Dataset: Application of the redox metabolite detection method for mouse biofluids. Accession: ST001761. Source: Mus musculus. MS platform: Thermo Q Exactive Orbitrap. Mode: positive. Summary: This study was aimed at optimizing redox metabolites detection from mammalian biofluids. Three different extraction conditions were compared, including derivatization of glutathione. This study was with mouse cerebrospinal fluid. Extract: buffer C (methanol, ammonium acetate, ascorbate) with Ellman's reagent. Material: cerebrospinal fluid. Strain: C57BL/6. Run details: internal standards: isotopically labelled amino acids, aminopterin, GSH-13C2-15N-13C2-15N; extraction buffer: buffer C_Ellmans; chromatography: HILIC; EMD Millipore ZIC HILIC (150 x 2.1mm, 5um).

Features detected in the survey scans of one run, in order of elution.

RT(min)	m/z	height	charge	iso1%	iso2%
16.16	150.091	2.0e4	-	-	-
16.18	225.196	3.3e4	-	-	-
16.18	305.268	2.0e4	-	-	-
16.21	163.112	2.4e4	-	-	-
16.21	202.069	2.1e4	-	-	-
16.21	453.902	1.9e4	-	-	-
16.23	112.039	2.4e4	-	-	-
16.23	405.299	2.0e4	-	-	-
16.23	171.959	2.0e4	-	-	-
16.26	190.050	2.3e4	-	-	-
16.28	409.183	1.9e4	-	-	-
16.28	437.345	1.9e4	-	-	-
16.31	143.118	2.9e4	-	-	-
16.31	124.076	2.0e4	-	-	-
16.31	309.227	1.9e4	-	-	-
16.31	152.071	1.8e4	-	-	-
16.33	154.086	3.1e4	-	-	-
16.33	231.159	2.1e4	-	-	-
16.33	193.159	2.0e4	-	-	-
16.36	378.874	2.4e4	-	-	-
16.36	182.024	1.9e4	-	-	-
16.36	308.279	1.8e4	-	-	-
16.36	229.199	1.7e4	-	-	-
16.36	164.136	1.7e4	-	-	-
16.38	156.102	2.4e4	-	-	-
16.38	155.154	2.1e4	-	-	-
16.38	126.103	1.9e4	-	-	-
16.41	332.005	2.5e4	-	-	-
16.41	126.066	2.3e4	-	-	-
16.41	614.482	2.0e4	-	-	-
16.41	261.946	2.0e4	-	-	-
16.41	131.118	2.0e4	-	-	-
16.41	121.101	1.9e4	-	-	-
16.41	337.940	1.8e4	-	-	-
16.43	98.984	3.3e4	-	-	-
16.43	312.228	2.8e4	-	-	-
16.43	175.112	2.7e4	-	-	-
16.43	230.139	2.2e4	-	-	-
16.43	180.102	2.1e4	-	-	-
16.46	685.201	2.6e4	-	-	-
16.46	89.107	2.1e4	-	-	-
16.46	127.050	2.0e4	-	-	-
16.51	118.050	2.4e4	-	-	-
16.51	314.146	2.4e4	-	-	-
16.51	550.217	2.2e4	-	-	-
16.51	210.112	1.9e4	-	-	-
16.51	278.268	1.9e4	-	-	-
16.51	247.226	1.8e4	-	-	-
16.51	223.096	1.7e4	-	-	-
16.54	374.062	3.7e4	-	-	-
16.54	116.071	2.0e4	-	-	-
16.54	413.883	1.9e4	-	-	-
16.54	522.280	1.9e4	-	-	-
16.54	208.133	1.9e4	-	-	-
16.56	234.149	2.9e4	-	-	-
16.56	242.914	2.2e4	-	-	-
16.56	129.091	1.9e4	-	-	-
16.56	156.077	1.8e4	-	-	-
16.59	143.081	2.2e4	-	-	-
16.61	125.038	3.9e4	-	-	-
16.61	516.979	2.5e4	-	-	-
16.61	127.112	2.4e4	-	-	-
16.61	154.050	2.3e4	-	-	-
16.64	166.123	2.2e4	-	-	-
16.64	136.076	2.0e4	-	-	-
16.64	158.137	1.7e4	-	-	-
16.66	199.133	1.9e4	-	-	-
16.66	273.253	1.7e4	-	-	-
16.69	226.097	2.6e4	-	-	-
16.69	157.086	2.2e4	-	-	-
16.71	480.233	2.4e4	-	-	-
16.71	217.107	2.4e4	-	-	-
16.71	155.154	1.8e4	-	-	-
16.71	244.933	1.7e4	-	-	-
16.74	497.934	3.9e4	-	-	-
16.74	122.060	3.1e4	-	-	-
16.76	200.164	5.4e4	-	-	-
16.76	475.953	3.1e4	-	-	-
16.76	285.200	3.0e4	-	-	-
16.76	418.961	2.8e4	-	-	-
16.76	251.070	2.3e4	-	-	-
16.76	127.050	1.9e4	-	-	-
16.76	154.134	1.9e4	-	-	-
16.76	405.299	1.9e4	-	-	-
16.76	187.144	1.8e4	-	-	-
16.79	139.018	8.7e4	-	-	-
16.79	462.925	6.3e4	-	-	-
16.79	481.957	4.0e4	-	-	-
16.79	456.917	2.8e4	-	-	-
16.79	480.923	2.2e4	-	-	-
16.79	165.139	1.9e4	-	-	-
16.81	174.112	2.1e4	-	-	-
16.81	133.101	1.8e4	-	-	-
16.84	346.981	3.3e4	-	-	-
16.84	195.138	1.8e4	-	-	-
16.86	496.900	3.0e4	-	-	-
16.86	223.096	2.3e4	-	-	-
16.89	580.322	5.0e4	-	-	-
16.89	125.038	3.2e4	-	-	-
16.89	759.219	2.4e4	-	-	-
16.89	115.075	2.4e4	-	-	-
16.89	280.162	2.1e4	-	-	-
16.89	305.268	2.0e4	-	-	-
16.89	104.107	1.7e4	-	-	-
16.91	340.267	4.7e4	-	-	-
16.91	156.150	4.7e4	-	-	-
16.91	197.154	3.0e4	-	-	-
16.91	240.096	2.2e4	-	-	-
16.91	459.975	1.8e4	-	-	-
16.94	170.117	3.5e4	-	-	-
16.94	457.157	2.8e4	-	-	-
16.94	230.175	2.0e4	-	-	-
16.94	394.352	1.8e4	-	-	-
16.96	74.094	3.6e4	-	-	-
16.96	126.128	2.5e4	-	-	-
16.96	417.238	2.0e4	-	-	-
16.96	88.112	1.8e4	-	-	-
16.96	103.131	1.8e4	-	-	-
16.99	460.269	2.4e4	-	-	-
16.99	208.133	2.1e4	-	-	-
17.01	177.112	1.8e4	-	-	-
17.04	139.018	9.8e4	-	-	-
17.04	308.279	1.9e4	-	-	-
17.09	99.055	2.0e4	-	-	-
17.09	300.201	1.9e4	-	-	-
17.09	89.107	1.9e4	-	-	-
17.09	133.101	1.9e4	-	-	-
17.09	150.091	1.8e4	-	-	-
17.14	185.117	2.6e4	-	-	-
17.14	126.066	2.2e4	-	-	-
17.14	153.066	1.9e4	-	-	-
17.14	362.209	1.9e4	-	-	-
17.14	154.134	1.7e4	-	-	-
17.16	188.129	2.2e4	-	-	-
17.16	194.154	2.2e4	-	-	-
17.16	314.146	1.7e4	-	-	-
17.19	453.902	1.8e4	-	-	-
17.21	211.169	3.0e4	-	-	-
17.21	141.066	2.3e4	-	-	-
17.21	137.071	1.9e4	-	-	-
17.21	142.948	1.9e4	-	-	-
17.21	163.071	1.8e4	-	-	-
17.21	200.172	1.8e4	-	-	-
17.24	251.978	2.7e4	-	-	-
17.24	294.206	1.9e4	-	-	-
17.26	98.984	3.5e4	-	-	-
17.26	512.415	2.0e4	-	-	-
17.26	118.123	1.8e4	-	-	-
17.29	180.159	2.8e4	-	-	-
17.29	359.922	1.9e4	-	-	-
17.31	413.884	1.8e4	-	-	-
17.31	210.112	1.8e4	-	-	-
17.31	159.157	1.7e4	-	-	-
17.34	400.882	1.8e4	-	-	-
17.34	133.086	1.8e4	-	-	-
17.37	212.164	2.7e4	-	-	-
17.37	170.925	2.0e4	-	-	-
17.37	468.389	1.9e4	-	-	-
17.37	154.948	1.9e4	-	-	-
17.39	311.944	4.6e4	-	-	-
17.39	277.179	3.0e4	-	-	-
17.39	187.180	2.7e4	-	-	-
17.39	488.300	2.5e4	-	-	-
17.39	211.108	1.9e4	-	-	-
17.39	126.091	1.8e4	-	-	-
17.39	154.123	1.8e4	-	-	-
17.44	337.940	2.7e4	-	-	-
17.44	223.096	2.2e4	-	-	-
17.44	174.112	1.9e4	-	-	-
17.44	305.268	1.8e4	-	-	-
17.44	256.175	1.8e4	-	-	-
17.49	158.118	3.2e4	-	-	-
17.49	278.268	2.1e4	-	-	-
17.49	116.071	2.1e4	-	-	-
17.49	394.352	2.1e4	-	-	-
17.49	550.217	2.0e4	-	-	-
17.49	129.091	2.0e4	-	-	-
17.49	183.138	1.9e4	-	-	-
17.52	172.133	9.5e4	-	-	-
17.52	435.300	2.4e4	-	-	-
17.52	117.102	2.3e4	-	-	-
17.52	232.042	2.2e4	-	-	-
17.52	164.136	2.0e4	-	-	-
17.52	274.910	2.0e4	-	-	-
17.52	155.154	1.7e4	-	-	-
17.54	139.018	9.0e4	-	-	-
17.54	125.038	4.0e4	-	-	-
17.54	183.168	3.3e4	-	-	-
17.54	157.122	3.3e4	-	-	-
17.54	169.086	2.3e4	-	-	-
17.54	99.055	2.1e4	-	-	-
17.57	375.902	2.6e4	-	-	-
17.57	180.964	1.7e4	-	-	-
17.59	154.134	2.2e4	-	-	-
17.59	166.123	1.9e4	-	-	-
17.59	476.198	1.9e4	-	-	-
17.62	378.900	3.7e4	-	-	-
17.62	251.070	1.9e4	-	-	-
17.62	444.331	1.9e4	-	-	-
17.62	293.174	1.9e4	-	-	-
17.64	127.050	2.2e4	-	-	-
17.64	126.103	2.0e4	-	-	-
17.64	210.112	1.9e4	-	-	-
17.64	344.227	1.8e4	-	-	-
17.67	233.967	8.6e4	-	-	-
17.67	179.990	2.6e4	-	-	-
17.67	137.071	2.5e4	-	-	-
17.67	308.885	2.3e4	-	-	-
17.67	169.170	1.8e4	-	-	-
17.72	326.146	2.0e4	-	-	-
17.72	340.915	1.9e4	-	-	-
17.74	146.165	4.3e4	-	-	-
17.74	150.121	2.6e4	-	-	-
17.74	193.159	2.2e4	-	-	-
17.74	84.044	1.9e4	-	-	-
17.74	124.076	1.7e4	-	-	-
17.77	98.984	3.5e4	-	-	-
17.77	181.939	3.5e4	-	-	-
17.77	220.182	2.9e4	-	-	-
17.77	262.143	2.2e4	-	-	-
17.77	570.456	2.1e4	-	-	-
17.77	222.965	2.0e4	-	-	-
17.77	187.133	2.0e4	-	-	-
17.77	185.128	1.8e4	-	-	-
17.77	140.959	1.8e4	-	-	-
17.79	274.994	8.0e4	-	-	-
17.79	139.087	2.2e4	-	-	-
17.79	375.925	2.1e4	-	-	-
17.79	288.195	2.0e4	-	-	-
17.79	686.200	1.8e4	-	-	-
17.79	133.065	1.8e4	-	-	-
17.82	139.018	8.7e4	-	-	-
17.82	195.983	2.1e4	-	-	-
17.82	244.933	2.0e4	-	-	-
17.84	256.983	4.1e4	-	-	-
17.84	240.142	3.9e4	-	-	-
17.84	230.175	2.6e4	-	-	-
17.84	156.077	2.4e4	-	-	-
17.84	180.102	2.3e4	-	-	-
17.84	126.128	2.1e4	-	-	-
17.84	88.112	2.0e4	-	-	-
17.84	581.325	1.9e4	-	-	-
17.84	99.055	1.8e4	-	-	-
17.87	221.017	3.5e4	-	-	-
17.87	139.075	3.1e4	-	-	-
17.87	111.117	2.9e4	-	-	-
17.87	416.373	2.4e4	-	-	-
17.87	151.075	2.2e4	-	-	-
17.87	203.143	2.1e4	-	-	-
17.87	144.102	1.9e4	-	-	-
17.89	297.960	8.8e4	-	-	-
17.89	166.046	2.7e4	-	-	-
17.89	145.019	2.1e4	-	-	-
17.92	280.983	5.0e4	-	-	-
17.92	352.921	4.1e4	-	-	-
17.92	758.219	3.1e4	-	-	-
17.92	152.071	2.2e4	-	-	-
17.92	154.050	2.1e4	-	-	-
17.92	159.100	1.8e4	-	-	-
17.94	106.086	3.3e4	-	-	-
17.94	173.117	2.5e4	-	-	-
17.94	359.921	2.2e4	-	-	-
17.94	300.201	1.9e4	-	-	-
17.94	412.849	1.7e4	-	-	-
17.97	74.094	3.1e4	-	-	-
17.97	403.305	2.6e4	-	-	-
17.97	234.149	2.4e4	-	-	-
17.97	239.128	2.2e4	-	-	-
17.97	444.331	2.2e4	-	-	-
17.97	137.071	2.1e4	-	-	-
17.97	150.091	1.9e4	-	-	-
17.99	247.226	1.8e4	-	-	-
18.02	174.001	7.5e4	-	-	-
18.02	203.993	1.8e4	-	-	-
18.02	116.002	1.8e4	-	-	-
18.04	375.937	6.3e4	-	-	-
18.04	144.043	2.7e4	-	-	-
18.04	158.137	1.8e4	-	-	-
18.07	351.937	8.6e4	-	-	-
18.09	203.143	2.4e4	-	-	-
18.09	278.268	2.0e4	-	-	-
18.09	230.139	2.0e4	-	-	-
18.09	129.091	1.8e4	-	-	-
18.09	138.103	1.8e4	-	-	-
18.12	120.024	7.0e4	-	-	-
18.12	195.983	2.0e4	-	-	-
18.14	98.984	3.6e4	-	-	-
18.14	685.201	2.5e4	-	-	-
18.14	193.159	2.1e4	-	-	-
18.14	550.217	2.0e4	-	-	-
18.17	185.184	4.0e4	-	-	-
18.19	102.013	3.9e4	-	-	-
18.22	273.960	8.7e4	-	-	-
18.22	168.123	3.2e4	-	-	-
18.22	418.893	3.1e4	-	-	-
18.22	129.139	2.3e4	-	-	-
18.22	117.102	2.1e4	-	-	-
18.22	460.268	2.1e4	-	-	-
18.22	392.287	1.8e4	-	-	-
18.22	156.077	1.8e4	-	-	-
18.25	274.944	9.0e4	-	-	-
18.25	237.169	2.6e4	-	-	-
18.27	98.984	3.2e4	-	-	-
18.27	166.097	2.4e4	-	-	-
18.27	376.900	1.9e4	-	-	-
18.30	300.923	2.8e4	-	-	-
18.30	217.107	2.4e4	-	-	-
18.30	314.146	2.3e4	-	-	-
18.30	488.300	1.7e4	-	-	-
18.32	167.081	2.8e4	-	-	-
18.32	143.081	2.4e4	-	-	-
18.32	159.157	2.0e4	-	-	-
18.32	344.227	1.8e4	-	-	-
18.32	70.065	1.8e4	-	-	-
18.32	415.211	1.7e4	-	-	-
18.35	375.902	3.0e4	-	-	-
18.35	180.102	2.0e4	-	-	-
18.37	74.098	3.2e4	-	-	-
18.37	83.060	2.4e4	-	-	-
18.37	115.075	2.2e4	-	-	-
18.37	480.233	1.8e4	-	-	-
18.40	139.018	8.3e4	-	-	-
18.40	452.880	2.9e4	-	-	-
18.40	155.990	2.4e4	-	-	-
18.40	213.185	1.8e4	-	-	-
18.40	112.076	1.8e4	-	-	-
18.42	118.068	2.9e4	-	-	-
18.42	164.128	2.5e4	-	-	-
18.42	100.039	2.4e4	-	-	-
18.42	492.404	2.0e4	-	-	-
18.42	195.088	2.0e4	-	-	-
18.42	190.050	1.8e4	-	-	-
18.45	414.005	9.1e4	-	-	-
18.45	219.983	7.2e4	-	-	-
18.45	257.967	6.0e4	-	-	-
18.45	159.065	2.5e4	-	-	-
18.45	177.112	1.9e4	-	-	-
18.45	200.128	1.9e4	-	-	-
18.47	196.967	4.2e4	-	-	-
18.47	334.873	2.8e4	-	-	-
18.47	185.092	2.1e4	-	-	-
18.47	101.071	2.1e4	-	-	-
18.50	335.907	2.4e4	-	-	-
18.50	136.076	1.8e4	-	-	-
18.52	327.077	1.8e4	-	-	-
18.52	444.332	1.8e4	-	-	-
18.57	250.994	2.5e4	-	-	-
18.60	139.018	6.6e4	-	-	-
18.60	460.269	2.2e4	-	-	-
18.60	297.925	1.9e4	-	-	-
18.62	118.050	2.8e4	-	-	-
18.62	400.882	2.4e4	-	-	-
18.62	180.087	1.9e4	-	-	-
18.67	215.164	2.7e4	-	-	-
18.67	180.102	2.2e4	-	-	-
18.67	240.096	2.0e4	-	-	-
18.67	187.133	1.8e4	-	-	-
18.70	184.133	1.7e4	-	-	-
18.72	438.840	3.1e4	-	-	-
18.72	340.915	2.8e4	-	-	-
18.72	208.133	2.3e4	-	-	-
18.75	182.024	1.9e4	-	-	-
18.77	198.962	2.5e4	-	-	-
18.77	125.038	2.3e4	-	-	-
18.77	131.118	2.2e4	-	-	-
18.77	244.190	2.2e4	-	-	-
18.80	417.238	1.8e4	-	-	-
18.80	148.025	1.8e4	-	-	-
18.82	142.086	2.7e4	-	-	-
18.82	539.163	1.8e4	-	-	-
18.85	127.075	3.1e4	-	-	-
18.87	260.912	2.5e4	-	-	-
18.87	254.175	2.2e4	-	-	-
18.87	371.315	1.9e4	-	-	-
18.90	126.055	3.3e4	-	-	-
18.90	129.102	3.0e4	-	-	-
18.90	137.096	2.3e4	-	-	-
18.92	226.097	2.8e4	-	-	-
18.92	175.112	2.6e4	-	-	-
18.92	191.128	2.4e4	-	-	-
18.92	188.129	2.4e4	-	-	-
18.92	214.939	2.2e4	-	-	-
18.92	126.128	2.0e4	-	-	-
18.92	760.217	2.0e4	-	-	-
18.92	157.097	1.9e4	-	-	-
18.95	125.038	2.2e4	-	-	-
18.95	121.101	2.1e4	-	-	-
18.95	759.220	2.0e4	-	-	-
18.95	145.122	1.8e4	-	-	-
18.97	362.897	7.3e4	-	-	-
18.97	202.068	5.1e4	-	-	-
18.97	214.032	5.1e4	-	-	-
18.97	422.864	3.9e4	-	-	-
18.97	98.984	3.1e4	-	-	-
18.97	300.897	3.0e4	-	-	-
18.97	215.973	2.3e4	-	-	-
18.97	144.102	2.1e4	-	-	-
18.97	298.922	1.9e4	-	-	-
18.97	116.071	1.8e4	-	-	-
18.97	278.268	1.8e4	-	-	-
